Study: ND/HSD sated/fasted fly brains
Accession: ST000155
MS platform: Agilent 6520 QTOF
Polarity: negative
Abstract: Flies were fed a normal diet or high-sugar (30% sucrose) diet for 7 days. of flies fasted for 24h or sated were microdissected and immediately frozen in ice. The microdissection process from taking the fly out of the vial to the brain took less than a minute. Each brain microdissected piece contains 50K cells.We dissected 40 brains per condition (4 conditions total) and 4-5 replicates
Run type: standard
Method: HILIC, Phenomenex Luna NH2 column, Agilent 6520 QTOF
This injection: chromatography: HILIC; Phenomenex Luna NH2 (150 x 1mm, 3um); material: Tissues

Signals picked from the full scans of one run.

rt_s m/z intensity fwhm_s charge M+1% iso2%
290 364.888 9.2e2 24 - - -
290 325.018 7.1e2 29 - - -
290 263.043 5.8e2 12 - - -
291 135.970 6.1e2 8 - - -
292 192.902 1.2e3 8 - - -
292 110.976 6.0e2 41 - - -
293 297.280 7.5e2 21 - - -
293 199.169 6.6e2 32 - - -
295 325.015 5.8e2 7 - - -
295 1062.022 5.3e2 65 - - -
298 287.910 7.6e2 35 - - -
298 968.998 5.1e2 21 - - -
299 691.975 1.3e3 29 - - -
299 227.200 6.5e2 24 - - -
299 605.994 5.3e2 25 - - -
300 192.901 1.1e3 6 - - -
300 807.992 6.2e2 52 - - -
302 248.041 6.5e2 5 - - -
302 727.999 5.6e2 9 - - -
303 258.921 7.7e2 58 - - -
303 1017.001 5.1e2 9 - - -
305 388.815 5.5e2 41 - - -
306 214.912 6.3e2 51 - - -
306 366.885 5.5e2 25 - - -
307 270.882 1.3e3 25 - - -
308 194.903 6.5e2 26 - - -
308 205.160 5.1e2 5 - - -
309 121.029 8.2e2 33 - - -
310 233.923 1.3e3 48 - - -
310 248.045 8.5e2 8 - - -
310 706.992 5.7e2 68 - - -
311 116.963 7.2e2 46 - - -
311 263.044 5.9e2 12 - - -
312 252.099 1.1e3 19 - - -
312 171.103 9.6e2 17 - - -
312 156.945 9.1e2 38 - - -
312 212.077 5.1e2 19 - - -
313 425.066 5.6e2 11 - - -
313 129.091 5.5e2 20 - - -
314 194.937 6.9e2 24 - - -
